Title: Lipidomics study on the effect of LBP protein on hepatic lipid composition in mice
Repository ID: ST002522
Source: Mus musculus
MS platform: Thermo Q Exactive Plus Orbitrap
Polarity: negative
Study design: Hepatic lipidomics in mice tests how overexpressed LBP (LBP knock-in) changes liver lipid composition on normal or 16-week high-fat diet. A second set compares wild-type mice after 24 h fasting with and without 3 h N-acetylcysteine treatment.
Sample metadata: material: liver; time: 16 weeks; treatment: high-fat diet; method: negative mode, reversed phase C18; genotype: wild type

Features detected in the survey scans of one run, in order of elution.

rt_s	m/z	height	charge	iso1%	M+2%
1188	220.812	3.9e4	-	-	-
1190	420.838	8.7e4	-	-	-
1190	389.841	5.7e4	-	-	-
1190	326.901	4.1e4	-	-	-
1190	292.043	3.9e4	-	-	-
1191	341.920	1.0e5	-	-	-
1191	361.870	6.0e4	-	-	-
1191	271.153	4.9e4	-	-	-
1191	393.111	3.9e4	-	-	-
1191	251.981	3.9e4	-	-	-
1192	391.091	6.2e4	-	-	-
1192	214.952	6.2e4	-	-	-
1192	422.834	3.8e4	-	-	-
1194	544.181	1.4e5	-	-	-
1194	447.638	1.0e5	-	-	-
1194	214.992	6.4e4	-	-	-
1194	396.958	5.3e4	-	-	-
1194	499.827	5.1e4	-	-	-
1194	416.072	3.8e4	-	-	-
1195	594.960	9.3e4	-	-	-
1195	317.080	7.3e4	-	-	-
1195	399.870	7.0e4	-	-	-
1195	215.063	5.7e4	-	-	-
1195	262.136	4.3e4	-	-	-
1195	456.876	4.0e4	-	-	-
1196	216.005	1.6e5	-	-	-
1196	385.950	6.5e4	-	-	-
1196	244.930	4.6e4	-	-	-
1196	495.300	4.2e4	-	-	-
1196	556.812	4.2e4	-	-	-
1196	201.800	3.8e4	-	-	-
1198	317.924	6.5e4	-	-	-
1198	316.907	5.7e4	-	-	-
1198	355.935	5.5e4	-	-	-
1198	207.101	3.9e4	-	-	-
1199	215.867	2.6e5	-	-	-
1199	434.890	5.0e4	-	-	-
1199	266.019	4.1e4	-	-	-
1200	219.861	4.2e4	-	-	-
1202	694.952	6.4e4	-	-	-
1202	398.955	4.3e4	-	-	-
1202	378.273	4.1e4	-	-	-
1203	317.963	1.0e5	-	-	-
1203	544.963	5.3e4	-	-	-
1204	401.120	1.5e5	-	-	-
1204	286.859	7.5e4	-	-	-
1204	243.086	5.2e4	-	-	-
1204	233.913	4.7e4	-	-	-
1204	257.937	4.7e4	-	-	-
1204	618.218	3.9e4	-	-	-
1206	289.888	8.6e4	-	-	-
1206	299.770	6.7e4	-	-	-
1206	265.154	5.0e4	-	-	-
1206	320.836	4.8e4	-	-	-
1206	311.166	4.0e4	-	-	-
1207	221.901	8.1e4	-	-	-
1207	255.195	5.8e4	-	-	-
1209	554.210	7.2e4	-	-	-
1209	223.899	5.1e4	-	-	-
1210	297.169	4.6e4	-	-	-
1210	327.252	4.0e4	-	-	-
1211	381.823	1.1e5	-	-	-
1211	553.836	5.5e4	-	-	-
1213	357.875	2.5e5	-	-	-
1213	415.834	9.3e4	-	-	-
1213	384.894	8.0e4	-	-	-
1213	449.810	7.4e4	-	-	-
1213	404.919	5.0e4	-	-	-
1213	229.179	4.1e4	-	-	-
1213	295.189	3.8e4	-	-	-
1214	288.856	6.6e4	-	-	-
1214	493.239	5.9e4	-	-	-
1214	456.810	5.4e4	-	-	-
1214	417.831	5.0e4	-	-	-
1214	273.917	4.9e4	-	-	-
1215	208.953	1.1e5	-	-	-
1215	213.013	9.8e4	-	-	-
1215	500.823	9.2e4	-	-	-
1215	375.711	8.6e4	-	-	-
1215	483.821	5.5e4	-	-	-
1215	377.708	5.3e4	-	-	-
1215	355.703	5.2e4	-	-	-
1217	208.063	1.9e5	-	-	-
1217	390.867	1.8e5	-	-	-
1217	429.857	1.2e5	-	-	-
1217	232.930	1.2e5	-	-	-
1217	490.820	4.8e4	-	-	-
1217	358.877	4.3e4	-	-	-
1217	405.078	3.8e4	-	-	-
1218	359.873	1.0e5	-	-	-
1218	218.981	7.9e4	-	-	-
1218	554.837	7.5e4	-	-	-
1218	323.907	6.3e4	-	-	-
1218	229.935	6.1e4	-	-	-
1218	327.953	5.6e4	-	-	-
1218	299.000	5.1e4	-	-	-
1218	827.386	4.7e4	-	-	-
1218	231.003	4.5e4	-	-	-
1218	442.852	4.0e4	-	-	-
1219	364.875	1.5e5	-	-	-
